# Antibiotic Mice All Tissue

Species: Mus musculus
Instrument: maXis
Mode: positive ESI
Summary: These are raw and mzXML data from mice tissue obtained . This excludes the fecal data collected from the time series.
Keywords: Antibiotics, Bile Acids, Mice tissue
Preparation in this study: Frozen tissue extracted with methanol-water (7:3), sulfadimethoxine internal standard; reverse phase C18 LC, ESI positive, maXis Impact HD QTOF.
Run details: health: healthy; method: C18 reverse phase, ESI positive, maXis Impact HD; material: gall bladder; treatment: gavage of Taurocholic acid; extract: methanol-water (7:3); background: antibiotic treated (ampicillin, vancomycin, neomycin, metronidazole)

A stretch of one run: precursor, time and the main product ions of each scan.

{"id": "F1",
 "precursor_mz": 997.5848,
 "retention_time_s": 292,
 "mass_to_charge": [464.2823, 465.2857, 466.2841, 482.2932, 483.2961, 500.3038],
 "intensity": [1000, 248, 52, 356, 87, 96]}

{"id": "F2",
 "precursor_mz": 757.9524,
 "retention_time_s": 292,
 "mass_to_charge": [462.2711, 463.2655, 464.2849, 465.2941, 466.2931, 480.2823, 481.2886, 482.2934, 483.3066, 498.2979, 499.3097, 500.3024, 516.2921, 516.3152, 522.2858],
 "intensity": [205, 79, 1000, 256, 91, 180, 56, 448, 78, 178, 68, 98, 55, 57, 115]}

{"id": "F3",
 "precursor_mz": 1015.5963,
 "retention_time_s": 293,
 "mass_to_charge": [462.2646, 463.2667, 464.2791, 465.2846, 466.2846, 480.2792, 481.2767, 482.2893, 483.2908, 484.2950, 498.2867, 499.2885, 500.2984, 501.2941, 516.2944, 517.2964, 522.2869, 1015.5974],
 "intensity": [468, 88, 1000, 317, 74, 333, 144, 364, 113, 60, 334, 115, 129, 47, 211, 58, 45, 67]}

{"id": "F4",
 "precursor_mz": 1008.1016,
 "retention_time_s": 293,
 "mass_to_charge": [464.2018, 464.2840, 465.2939, 466.2823, 480.2789, 482.2923, 483.2954, 484.2961, 498.2844, 500.3028, 501.3097, 502.3130, 516.2997, 517.3123, 522.2864, 999.6110, 1000.6030, 1001.5961],
 "intensity": [104, 1000, 261, 125, 93, 927, 263, 161, 239, 616, 172, 98, 342, 141, 172, 460, 267, 200]}

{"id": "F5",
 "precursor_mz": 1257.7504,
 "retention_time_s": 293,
 "mass_to_charge": [464.2863, 465.2930, 482.1985, 482.2932, 483.2957, 500.3051, 501.2981, 999.6039, 1000.6259, 1001.6097, 1002.6027, 1015.5992, 1016.5966, 1017.5959, 1017.6185, 1021.6044, 1022.6032, 1023.6503],
 "intensity": [111, 97, 61, 249, 90, 396, 105, 1000, 503, 259, 97, 327, 310, 116, 116, 114, 117, 59]}

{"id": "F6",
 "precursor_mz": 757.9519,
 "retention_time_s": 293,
 "mass_to_charge": [462.2716, 463.2697, 464.2861, 465.2878, 466.2769, 480.2809, 482.2916, 483.3008, 498.2852, 499.2937, 500.3120, 501.2987, 516.2994, 522.2936],
 "intensity": [308, 48, 1000, 305, 95, 216, 312, 119, 123, 47, 77, 41, 54, 123]}

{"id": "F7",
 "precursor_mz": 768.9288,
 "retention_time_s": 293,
 "mass_to_charge": [302.1386, 463.2774, 464.2840, 465.2841, 466.2825, 480.2722, 481.2726, 482.2929, 483.2955, 522.2899],
 "intensity": [45, 46, 1000, 382, 120, 81, 55, 218, 120, 60]}

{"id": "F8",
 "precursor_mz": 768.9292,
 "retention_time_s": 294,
 "mass_to_charge": [462.2616, 464.2801, 465.2851, 466.2854, 480.2694, 482.2902, 483.2918, 500.3134, 538.2477],
 "intensity": [70, 1000, 335, 89, 63, 239, 118, 109, 46]}

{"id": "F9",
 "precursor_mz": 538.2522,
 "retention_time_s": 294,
 "mass_to_charge": [126.0164, 135.0793, 144.0721, 145.1062, 160.1100, 192.1349, 199.1585, 201.1612, 213.1772, 215.1825, 238.1273, 249.1450, 253.1996, 502.2378, 503.2373, 520.2357, 521.3142, 538.2496],
 "intensity": [123, 62, 57, 90, 68, 64, 58, 95, 66, 83, 61, 88, 69, 186, 65, 250, 62, 1000]}

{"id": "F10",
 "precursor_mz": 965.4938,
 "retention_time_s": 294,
 "mass_to_charge": [299.1375, 462.2487, 462.2989, 464.2825, 465.2823, 466.1933, 466.2791, 467.2013, 475.1684, 482.2972, 484.2892],
 "intensity": [51, 50, 56, 736, 167, 1000, 76, 257, 233, 100, 41]}

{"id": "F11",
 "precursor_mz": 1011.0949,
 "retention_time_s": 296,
 "mass_to_charge": [462.2709, 464.2832, 465.2862, 466.2855, 480.2820, 482.2958, 483.2986, 484.2978, 498.2896, 499.2968, 500.3063, 501.3144, 516.2989, 517.3039, 522.2891, 999.6076, 1000.6118, 1001.6052],
 "intensity": [110, 973, 260, 108, 234, 1000, 303, 93, 460, 100, 715, 171, 358, 86, 151, 292, 206, 113]}

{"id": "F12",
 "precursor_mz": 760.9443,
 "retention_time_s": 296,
 "mass_to_charge": [462.2664, 463.2729, 464.2821, 465.2837, 466.2842, 480.2755, 481.2824, 482.2916, 483.2916, 498.2820, 499.2956, 500.3054, 504.2812, 516.3055, 522.2854],
 "intensity": [226, 42, 1000, 277, 118, 140, 81, 323, 109, 128, 55, 76, 48, 60, 141]}

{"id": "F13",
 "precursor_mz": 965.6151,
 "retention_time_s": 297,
 "mass_to_charge": [337.2534, 338.2567, 412.2843, 413.2889, 430.2961, 431.3001, 432.2973, 448.3037, 449.3114, 464.2821, 465.2871, 466.3159, 467.3195, 475.1706, 482.2968],
 "intensity": [137, 43, 1000, 290, 937, 306, 42, 510, 136, 518, 123, 953, 264, 48, 148]}

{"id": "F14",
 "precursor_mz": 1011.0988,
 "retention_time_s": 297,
 "mass_to_charge": [462.2653, 464.2819, 465.2844, 466.3125, 480.2790, 482.2934, 483.2946, 484.2903, 498.2900, 499.2924, 500.3032, 501.3096, 502.3043, 516.2983, 517.2991, 522.2921, 999.6043, 1000.5918],
 "intensity": [140, 1000, 258, 168, 215, 971, 348, 111, 351, 71, 680, 211, 71, 356, 104, 114, 212, 147]}

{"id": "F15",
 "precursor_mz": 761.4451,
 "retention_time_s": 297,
 "mass_to_charge": [264.1622, 339.2705, 412.2793, 430.3005, 462.2658, 463.2624, 464.2812, 465.2874, 466.2842, 480.2775, 481.2839, 482.2906, 483.2959, 484.2992, 498.2909, 500.3005, 501.2997, 522.2853],
 "intensity": [45, 40, 51, 45, 157, 65, 1000, 299, 113, 135, 69, 328, 150, 69, 97, 100, 43, 170]}

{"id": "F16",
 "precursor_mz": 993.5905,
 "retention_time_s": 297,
 "mass_to_charge": [412.2826, 430.2971, 448.3015, 462.2657, 464.2830, 465.2841, 466.3168, 467.3194, 476.2799, 480.2769, 482.2947, 483.3019, 494.2886, 498.2849, 500.3039, 522.2811],
 "intensity": [151, 106, 64, 109, 1000, 263, 194, 61, 97, 62, 366, 99, 45, 68, 94, 43]}

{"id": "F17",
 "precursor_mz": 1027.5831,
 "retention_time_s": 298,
 "mass_to_charge": [412.2784, 462.2717, 464.2823, 465.2917, 466.2961, 482.2949, 483.2946, 484.2955, 500.3032, 501.3085, 516.3083, 521.3146, 522.2983, 540.3512, 554.3156, 999.6099, 1000.5970, 1001.5968],
 "intensity": [134, 92, 1000, 225, 234, 713, 410, 214, 531, 191, 225, 135, 188, 110, 115, 195, 113, 118]}

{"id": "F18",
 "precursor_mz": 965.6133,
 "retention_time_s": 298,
 "mass_to_charge": [337.2522, 412.2824, 413.2856, 430.2931, 431.2972, 432.2977, 448.3035, 449.3077, 464.2804, 465.2860, 466.3143, 467.3182, 468.3195, 482.2937],
 "intensity": [109, 833, 225, 1000, 285, 52, 544, 151, 297, 101, 901, 228, 44, 99]}

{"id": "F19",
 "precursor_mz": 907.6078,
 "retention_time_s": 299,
 "mass_to_charge": [337.2492, 338.2566, 354.2779, 355.2840, 372.2886, 373.2905, 374.2955, 390.2986, 391.3056, 408.3098, 409.3143, 464.2825, 465.2845, 466.2850, 482.2920, 483.2938, 907.6069],
 "intensity": [160, 62, 906, 189, 1000, 258, 66, 433, 122, 940, 222, 478, 154, 40, 141, 65, 95]}

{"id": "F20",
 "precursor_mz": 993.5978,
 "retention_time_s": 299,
 "mass_to_charge": [462.2599, 464.2817, 465.2863, 466.3136, 467.3177, 476.2863, 480.2826, 482.2928, 483.2986, 484.3067, 494.2907, 495.3018, 496.2855, 497.2893, 498.2897, 500.3051, 516.2954, 982.6412],
 "intensity": [98, 1000, 120, 117, 48, 200, 79, 710, 120, 71, 252, 89, 52, 51, 177, 465, 52, 50]}

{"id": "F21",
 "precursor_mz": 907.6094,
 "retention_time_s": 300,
 "mass_to_charge": [319.2384, 337.2514, 354.2234, 354.2784, 355.2839, 372.2866, 373.2903, 374.2915, 390.2976, 391.3021, 408.3076, 409.3108, 464.2827, 465.2824, 466.2870, 482.2959, 500.3022, 907.6008],
 "intensity": [57, 124, 56, 986, 217, 992, 268, 56, 304, 87, 1000, 353, 674, 248, 85, 111, 55, 109]}

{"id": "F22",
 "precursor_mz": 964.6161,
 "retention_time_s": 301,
 "mass_to_charge": [429.3075, 430.3010, 464.2855, 465.2889, 466.2010, 466.2930, 475.1716, 482.2953, 483.3034, 500.3114],
 "intensity": [45, 50, 1000, 267, 88, 75, 132, 190, 44, 44]}

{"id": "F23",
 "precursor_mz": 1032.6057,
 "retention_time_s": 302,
 "mass_to_charge": [399.3155, 417.3369, 462.2715, 464.2815, 465.2869, 466.2824, 480.2781, 481.2721, 482.2983, 483.3014, 484.3044, 497.2993, 498.2953, 499.2964, 500.2984, 516.2994, 517.2930, 522.2820],
 "intensity": [46, 132, 239, 1000, 325, 110, 196, 53, 581, 135, 54, 67, 204, 54, 152, 60, 47, 96]}

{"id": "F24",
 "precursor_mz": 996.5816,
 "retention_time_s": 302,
 "mass_to_charge": [464.2833, 465.2878, 482.2943, 483.2983, 484.2968, 494.2975, 498.2910, 500.3061, 501.3064],
 "intensity": [891, 180, 1000, 178, 53, 43, 54, 578, 108]}

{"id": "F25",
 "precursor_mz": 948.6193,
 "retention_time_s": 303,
 "mass_to_charge": [272.2139, 343.2509, 344.2717, 395.2949, 413.3018, 414.3077, 462.2610, 464.2305, 464.2832, 465.2842, 466.2757, 482.2913, 483.2969, 500.3040, 520.3075, 554.3234],
 "intensity": [51, 40, 44, 57, 109, 55, 50, 94, 1000, 279, 63, 399, 98, 72, 41, 65]}

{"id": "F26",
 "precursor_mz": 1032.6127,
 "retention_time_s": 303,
 "mass_to_charge": [417.3364, 462.2628, 463.2732, 464.2806, 465.2837, 466.2859, 479.2728, 480.2816, 481.2856, 482.2938, 483.2904, 484.3056, 497.2910, 498.2900, 500.3002, 501.3098, 516.2963, 522.2843],
 "intensity": [76, 133, 82, 1000, 385, 59, 79, 198, 57, 474, 85, 57, 50, 151, 176, 50, 117, 43]}

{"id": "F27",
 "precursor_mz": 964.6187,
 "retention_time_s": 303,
 "mass_to_charge": [189.1612, 341.2455, 395.3005, 430.2834, 448.3303, 462.2714, 464.2279, 464.2819, 465.2891, 466.2911, 475.1732, 480.2699, 482.2445, 482.2944, 483.2938, 498.2819, 500.2986, 517.2976],
 "intensity": [52, 52, 53, 68, 70, 108, 94, 1000, 340, 119, 194, 89, 63, 379, 117, 84, 120, 49]}

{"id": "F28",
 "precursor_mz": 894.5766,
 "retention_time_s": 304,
 "mass_to_charge": [189.0871, 191.1393, 208.0632, 210.0621, 299.1435, 301.1243, 339.2660, 461.3340, 464.2846, 465.2428, 465.2900, 466.2769, 475.1669, 476.1703, 480.2726, 482.2957, 500.3137, 538.3058],
 "intensity": [61, 57, 62, 62, 156, 61, 92, 63, 1000, 111, 110, 134, 113, 58, 64, 239, 66, 57]}

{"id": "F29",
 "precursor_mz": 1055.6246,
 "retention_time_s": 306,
 "mass_to_charge": [462.2639, 464.2787, 482.2875, 498.2946, 500.3015, 502.3002, 503.3022, 504.3080, 520.3090, 521.3072, 522.3206, 538.3188, 539.3194, 540.3237, 554.3211, 556.3313, 557.3346, 558.3373],
 "intensity": [65, 186, 82, 66, 66, 662, 233, 138, 393, 117, 145, 744, 267, 92, 80, 1000, 350, 103]}

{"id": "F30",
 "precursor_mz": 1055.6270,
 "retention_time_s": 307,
 "mass_to_charge": [462.2685, 464.2809, 498.2931, 502.2930, 503.2973, 504.3089, 505.3032, 520.3095, 521.3096, 522.3250, 523.3292, 538.3179, 539.3198, 540.3386, 541.3342, 556.3342, 557.3334, 558.3417],
 "intensity": [103, 174, 110, 497, 254, 175, 136, 443, 158, 341, 117, 692, 192, 137, 129, 1000, 229, 181]}

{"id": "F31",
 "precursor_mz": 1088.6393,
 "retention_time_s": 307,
 "mass_to_charge": [480.2810, 502.3035, 503.3048, 504.3126, 520.3147, 521.3124, 522.3241, 523.3279, 538.3263, 539.3207, 540.3358, 541.3350, 556.3323, 557.3344, 558.3422, 559.3361, 559.3641, 622.0213],
 "intensity": [89, 403, 136, 188, 205, 80, 332, 52, 669, 119, 188, 87, 1000, 457, 186, 57, 65, 53]}

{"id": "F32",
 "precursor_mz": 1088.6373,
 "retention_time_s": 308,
 "mass_to_charge": [464.2769, 497.2852, 502.2460, 502.2967, 504.3127, 520.3079, 522.3243, 523.3224, 528.2429, 538.3212, 539.3245, 540.3378, 541.3339, 556.3290, 557.3326, 558.3373, 558.3775, 578.3110],
 "intensity": [103, 100, 81, 428, 220, 297, 328, 91, 122, 705, 118, 132, 92, 1000, 352, 240, 105, 95]}

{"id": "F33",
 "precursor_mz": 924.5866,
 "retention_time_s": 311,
 "mass_to_charge": [337.2463, 338.2514, 355.2614, 373.2717, 383.3268, 462.2671, 463.2740, 464.2860, 480.2783, 481.2874, 482.2831, 498.2883, 499.2920, 500.3084, 516.2936, 517.2943, 922.0064, 923.0158],
 "intensity": [157, 70, 130, 124, 75, 1000, 326, 124, 991, 215, 138, 441, 177, 58, 153, 80, 178, 69]}

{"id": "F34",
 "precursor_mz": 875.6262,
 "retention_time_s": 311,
 "mass_to_charge": [146.0314, 213.1554, 215.1460, 253.1931, 255.2112, 355.2613, 379.2950, 411.2766, 412.2889, 413.3060, 414.3094, 415.3068, 430.3116, 431.3152, 432.3170, 433.3233, 520.3264, 748.8752],
 "intensity": [64, 87, 67, 74, 82, 115, 100, 76, 77, 1000, 327, 116, 70, 397, 149, 85, 97, 67]}

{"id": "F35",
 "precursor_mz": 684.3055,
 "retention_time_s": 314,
 "mass_to_charge": [126.0224, 149.1371, 151.0756, 165.0934, 175.0767, 177.0927, 177.1290, 191.1079, 205.1246, 217.0855, 222.0823, 234.0854, 290.1436, 291.0850, 358.2060, 508.2779, 509.2794, 594.2806],
 "intensity": [396, 115, 1000, 219, 112, 132, 137, 488, 284, 126, 328, 124, 123, 177, 250, 343, 106, 116]}

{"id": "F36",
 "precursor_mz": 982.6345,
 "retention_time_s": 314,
 "mass_to_charge": [126.0214, 337.2502, 399.3258, 413.2980, 430.2934, 448.3051, 462.2680, 463.2636, 464.2869, 478.2672, 480.2760, 481.2930, 482.2777, 498.2910, 499.2746, 500.2889, 516.3082, 517.2993],
 "intensity": [148, 110, 85, 81, 116, 88, 1000, 231, 242, 140, 970, 253, 159, 575, 83, 103, 245, 87]}

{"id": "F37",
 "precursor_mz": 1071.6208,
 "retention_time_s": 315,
 "mass_to_charge": [462.2614, 463.2738, 480.2806, 481.2845, 498.2899, 502.2905, 503.2983, 504.3135, 516.2923, 520.3049, 521.3194, 522.3234, 538.3194, 539.3278, 540.3345, 556.3228, 622.0270, 623.0267],
 "intensity": [332, 157, 354, 180, 375, 344, 168, 142, 175, 770, 213, 237, 510, 149, 168, 259, 1000, 280]}

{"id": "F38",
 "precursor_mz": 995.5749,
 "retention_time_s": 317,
 "mass_to_charge": [319.2455, 337.2481, 379.2965, 396.3079, 399.3182, 426.2809, 429.3111, 462.2706, 463.2701, 464.2913, 480.2805, 481.2758, 482.2872, 498.2948, 499.2826, 502.2857, 516.2863, 518.3031],
 "intensity": [92, 108, 129, 111, 93, 114, 100, 1000, 380, 176, 902, 363, 107, 530, 127, 116, 188, 104]}

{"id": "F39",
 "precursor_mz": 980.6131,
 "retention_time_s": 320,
 "mass_to_charge": [337.2528, 383.3289, 384.3336, 411.2912, 429.3002, 430.3003, 462.2664, 463.2735, 464.2824, 480.2787, 481.2900, 482.2965, 496.2796, 498.2885, 499.2911, 500.3064, 516.2972, 517.3054],
 "intensity": [72, 98, 52, 86, 205, 116, 730, 200, 96, 1000, 402, 112, 52, 536, 182, 50, 312, 145]}

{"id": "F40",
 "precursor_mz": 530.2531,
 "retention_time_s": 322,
 "mass_to_charge": [130.0505, 139.0216, 145.0618, 151.0227, 155.1430, 162.0243, 199.0721, 211.0712, 222.1849, 223.1665, 223.1864, 237.1657, 239.1453, 240.1985, 263.1488, 280.1731, 298.1824, 308.1689],
 "intensity": [176, 199, 1000, 143, 224, 143, 213, 215, 787, 131, 143, 124, 198, 123, 326, 478, 187, 588]}

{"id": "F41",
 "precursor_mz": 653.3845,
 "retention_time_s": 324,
 "mass_to_charge": [95.0823, 121.1017, 122.0350, 141.0177, 159.1150, 163.1401, 165.0895, 173.0983, 179.0475, 183.1115, 191.1408, 203.1803, 228.1880, 259.1662, 283.2426, 534.1972, 596.2542, 653.3846],
 "intensity": [444, 382, 334, 389, 320, 255, 1000, 265, 342, 269, 287, 327, 265, 255, 433, 262, 302, 422]}

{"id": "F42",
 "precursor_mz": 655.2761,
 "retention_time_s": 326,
 "mass_to_charge": [120.0776, 123.1105, 157.1229, 165.0920, 187.1191, 286.1337, 298.2348, 305.2092, 341.1229, 341.1883, 349.2716, 375.1692, 380.3037, 407.3031, 475.1803, 552.2042, 553.2476, 655.2829],
 "intensity": [74, 58, 64, 70, 73, 58, 57, 65, 89, 57, 56, 57, 61, 85, 60, 61, 101, 1000]}

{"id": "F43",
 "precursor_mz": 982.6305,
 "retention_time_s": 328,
 "mass_to_charge": [374.2407, 413.2997, 414.3074, 431.3194, 432.3211, 449.3350, 462.2673, 463.2708, 464.2693, 480.2203, 480.2779, 481.2866, 482.2883, 484.3556, 498.2871, 499.2877, 516.2988, 517.3134],
 "intensity": [57, 358, 109, 583, 322, 65, 629, 248, 145, 83, 1000, 239, 69, 63, 386, 224, 248, 99]}

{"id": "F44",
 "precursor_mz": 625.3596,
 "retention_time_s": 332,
 "mass_to_charge": [393.9683, 395.2954, 413.3016, 477.9861, 540.0051, 541.0095, 558.0225, 622.0292, 623.0316],
 "intensity": [50, 108, 44, 75, 140, 63, 41, 1000, 321]}

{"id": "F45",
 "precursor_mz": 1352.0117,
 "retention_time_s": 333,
 "mass_to_charge": [397.3098, 398.3128, 415.3211, 416.3244, 417.3281, 433.3312, 434.3344, 451.3430, 865.6580, 866.6622, 883.6669, 884.6702, 901.6766, 902.6810],
 "intensity": [371, 110, 1000, 284, 49, 484, 152, 123, 99, 57, 150, 86, 217, 130]}

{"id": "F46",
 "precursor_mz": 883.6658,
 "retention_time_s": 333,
 "mass_to_charge": [209.1511, 255.2117, 379.2971, 397.3111, 398.3127, 399.3171, 415.3194, 416.3248, 433.3340],
 "intensity": [69, 79, 57, 1000, 237, 43, 350, 102, 56]}

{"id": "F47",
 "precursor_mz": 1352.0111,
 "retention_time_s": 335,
 "mass_to_charge": [397.3103, 398.3149, 415.3208, 416.3231, 433.3300, 434.3347, 451.3331, 883.6655, 884.6755, 901.6893, 902.6767],
 "intensity": [367, 67, 1000, 241, 461, 98, 67, 71, 46, 106, 77]}

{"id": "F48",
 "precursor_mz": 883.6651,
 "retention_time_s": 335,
 "mass_to_charge": [105.0729, 209.1484, 213.1579, 213.1708, 241.1955, 253.1985, 255.2093, 397.3090, 398.3132, 399.3185, 415.3233, 416.3277, 431.2519, 431.3239, 433.3276, 434.3356, 462.2740, 846.8912],
 "intensity": [92, 117, 71, 97, 140, 83, 300, 1000, 409, 126, 699, 169, 89, 109, 106, 93, 87, 78]}

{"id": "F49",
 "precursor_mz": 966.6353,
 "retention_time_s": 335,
 "mass_to_charge": [337.2467, 365.3237, 383.3334, 397.3085, 398.3160, 415.3191, 462.2657, 463.2711, 464.2798, 478.2690, 480.2798, 481.2830, 482.2736, 498.2911, 499.2928, 500.2860, 516.3068, 517.2970],
 "intensity": [136, 119, 177, 240, 150, 236, 1000, 219, 137, 115, 780, 373, 141, 589, 289, 124, 584, 119]}

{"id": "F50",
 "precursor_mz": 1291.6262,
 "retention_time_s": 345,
 "mass_to_charge": [184.0867, 299.1379, 313.1538, 314.1536, 315.1611, 475.1721, 476.1884, 499.3263, 542.3475, 564.3298, 599.2870, 600.2490, 600.3187, 775.1801, 775.3223, 776.3370, 777.3358, 1117.0187],
 "intensity": [49, 48, 1000, 141, 67, 193, 47, 69, 48, 79, 194, 60, 44, 51, 890, 478, 255, 49]}

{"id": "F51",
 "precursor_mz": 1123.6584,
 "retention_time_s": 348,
 "mass_to_charge": [264.1368, 313.1555, 415.3180, 431.3170, 432.3178, 433.3013, 462.2681, 463.2759, 480.2789, 481.3001, 498.2926, 499.3176, 500.3057, 516.2940, 517.3163, 579.2677, 607.3435, 608.3527],
 "intensity": [74, 60, 67, 1000, 250, 61, 139, 135, 321, 195, 249, 74, 55, 174, 65, 60, 105, 60]}

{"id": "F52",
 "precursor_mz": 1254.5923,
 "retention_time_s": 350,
 "mass_to_charge": [299.1392, 417.3304, 475.1734, 476.0701, 476.1747, 500.3079, 585.2702, 586.2933, 653.2593, 761.2224, 761.3159, 762.3106, 763.3208],
 "intensity": [284, 49, 1000, 49, 233, 70, 48, 40, 47, 41, 330, 139, 73]}

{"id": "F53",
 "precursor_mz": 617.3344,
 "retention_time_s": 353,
 "mass_to_charge": [165.0866, 191.1039, 217.0863, 239.1156, 240.1213, 243.1163, 255.1131, 285.1221, 299.1334, 301.1212, 303.1360, 313.1541, 314.1019, 314.1611, 315.1598],
 "intensity": [48, 89, 65, 41, 61, 62, 56, 63, 51, 62, 47, 1000, 45, 347, 64]}

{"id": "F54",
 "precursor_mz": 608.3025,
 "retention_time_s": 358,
 "mass_to_charge": [130.0490, 145.0603, 147.1187, 159.1182, 161.1371, 162.0261, 163.0707, 173.1338, 179.0512, 205.1913, 211.0757, 215.1841, 300.2368, 358.2248, 386.2175, 397.3105, 533.2656, 534.2619],
 "intensity": [99, 1000, 109, 110, 140, 110, 85, 92, 114, 92, 87, 104, 152, 165, 389, 137, 94, 104]}

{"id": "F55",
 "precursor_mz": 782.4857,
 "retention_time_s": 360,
 "mass_to_charge": [184.0728, 368.2798, 369.2827],
 "intensity": [256, 1000, 251]}

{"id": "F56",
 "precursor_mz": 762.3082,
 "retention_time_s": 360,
 "mass_to_charge": [184.0724, 185.0808, 299.1381, 300.1436, 301.1518, 457.1574, 475.1142, 475.1700, 476.1767, 477.1683],
 "intensity": [360, 43, 388, 86, 61, 88, 83, 1000, 275, 53]}

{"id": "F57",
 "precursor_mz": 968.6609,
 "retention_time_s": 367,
 "mass_to_charge": [104.1038, 137.1052, 184.0070, 184.0724, 185.0753, 245.0192, 248.0932, 293.2844, 299.1488, 462.2837, 480.2886, 481.2732, 500.3072, 518.3271, 519.3331, 520.3365, 524.3051, 540.3162],
 "intensity": [61, 51, 47, 1000, 136, 52, 60, 52, 47, 62, 237, 65, 47, 650, 217, 127, 52, 171]}

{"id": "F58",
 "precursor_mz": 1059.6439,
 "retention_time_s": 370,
 "mass_to_charge": [104.1068, 184.0726, 518.3248, 519.3303, 520.3326, 542.3249, 543.3279, 544.3357, 564.3087, 1059.6451],
 "intensity": [111, 93, 586, 182, 45, 1000, 299, 55, 49, 177]}

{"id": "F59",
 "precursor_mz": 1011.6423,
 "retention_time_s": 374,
 "mass_to_charge": [104.1066, 184.0745, 494.3248, 495.3272, 496.3291, 516.3051, 518.3250, 519.3268, 1011.6409],
 "intensity": [133, 117, 1000, 271, 47, 125, 325, 95, 97]}

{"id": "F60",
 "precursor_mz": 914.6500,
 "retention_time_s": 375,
 "mass_to_charge": [104.1069, 184.0733, 494.3254, 495.3291],
 "intensity": [58, 102, 1000, 261]}

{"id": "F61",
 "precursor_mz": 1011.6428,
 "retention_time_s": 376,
 "mass_to_charge": [104.1076, 184.0731, 478.2635, 480.2813, 494.2614, 494.3254, 495.3268, 496.2722, 496.3288, 498.2898, 516.3107, 517.3138, 518.3264, 519.3336],
 "intensity": [113, 120, 46, 85, 41, 1000, 255, 94, 47, 54, 161, 43, 141, 43]}

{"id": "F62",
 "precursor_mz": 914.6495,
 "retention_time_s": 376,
 "mass_to_charge": [104.1066, 184.0731, 476.3168, 494.2394, 494.3228, 495.3268, 496.3274],
 "intensity": [99, 175, 43, 50, 1000, 296, 54]}

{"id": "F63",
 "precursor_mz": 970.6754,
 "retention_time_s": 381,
 "mass_to_charge": [184.0736, 185.0763, 520.3419, 521.3440, 522.3524],
 "intensity": [1000, 57, 980, 274, 43]}

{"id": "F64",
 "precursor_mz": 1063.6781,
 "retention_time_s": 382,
 "mass_to_charge": [184.0737, 185.0778, 520.3420, 521.3445, 522.3456, 544.3421, 545.3464, 546.3460, 1063.6776],
 "intensity": [838, 49, 1000, 296, 41, 918, 298, 54, 833]}

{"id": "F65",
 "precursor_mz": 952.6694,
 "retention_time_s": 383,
 "mass_to_charge": [184.0740, 337.2758, 338.2804, 460.2867, 478.2951, 479.2996, 520.3428, 521.3482],
 "intensity": [1000, 305, 70, 135, 812, 134, 691, 210]}

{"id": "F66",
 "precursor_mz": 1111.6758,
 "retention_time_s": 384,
 "mass_to_charge": [184.0738, 185.0753, 502.2964, 544.3406, 545.3492, 568.3410, 569.3422, 570.3543, 1111.6775],
 "intensity": [1000, 91, 93, 765, 235, 612, 217, 52, 279]}

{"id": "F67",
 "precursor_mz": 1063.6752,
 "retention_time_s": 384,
 "mass_to_charge": [104.1075, 184.0741, 185.0774, 494.3300, 520.3441, 521.3442, 522.3603, 526.2903, 544.2733, 544.3473, 545.3467, 558.3544, 568.3350, 569.3450, 1061.6423, 1063.6743],
 "intensity": [60, 1000, 45, 77, 447, 61, 41, 81, 48, 623, 167, 43, 197, 46, 48, 151]}

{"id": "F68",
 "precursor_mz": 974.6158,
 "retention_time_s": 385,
 "mass_to_charge": [184.0731, 385.2761, 386.2776, 508.2832, 509.2861, 520.3383, 521.3430, 522.3470, 526.2953, 527.2986, 528.3032],
 "intensity": [78, 264, 81, 129, 48, 68, 90, 48, 1000, 286, 70]}

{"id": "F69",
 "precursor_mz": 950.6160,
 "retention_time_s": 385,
 "mass_to_charge": [330.2794, 361.2761, 362.2773, 484.2867, 485.2862, 502.2961, 503.2971, 504.3018],
 "intensity": [45, 302, 75, 163, 74, 1000, 264, 64]}

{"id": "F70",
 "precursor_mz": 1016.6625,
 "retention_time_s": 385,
 "mass_to_charge": [184.0735, 502.2919, 520.3436, 568.3405, 569.3438, 570.3471],
 "intensity": [852, 94, 225, 1000, 390, 67]}

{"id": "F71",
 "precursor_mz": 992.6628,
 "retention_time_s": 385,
 "mass_to_charge": [104.1069, 184.0742, 520.3422, 542.3232, 543.3298, 544.3428, 545.3468, 546.3433],
 "intensity": [87, 624, 87, 510, 117, 1000, 339, 48]}

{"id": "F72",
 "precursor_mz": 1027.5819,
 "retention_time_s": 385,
 "mass_to_charge": [104.1070, 184.0744, 361.2773, 362.2774, 385.2748, 462.2759, 480.2780, 498.2910, 502.2993, 503.2971, 516.3046, 520.3436, 521.3439, 522.3466, 526.2961, 527.2941, 528.3022, 542.3234],
 "intensity": [127, 355, 121, 50, 81, 106, 144, 135, 226, 76, 50, 1000, 375, 158, 345, 91, 51, 72]}

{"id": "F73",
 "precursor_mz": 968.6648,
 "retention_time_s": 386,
 "mass_to_charge": [104.1073, 184.0752, 520.3445, 521.3480, 522.3504],
 "intensity": [61, 115, 1000, 343, 40]}

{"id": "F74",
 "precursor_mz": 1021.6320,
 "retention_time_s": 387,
 "mass_to_charge": [184.0753, 520.2709, 520.3425, 521.3450, 522.3589, 523.3583, 544.2745, 544.3580, 545.3509, 569.3520],
 "intensity": [129, 73, 1000, 171, 54, 42, 43, 88, 63, 110]}
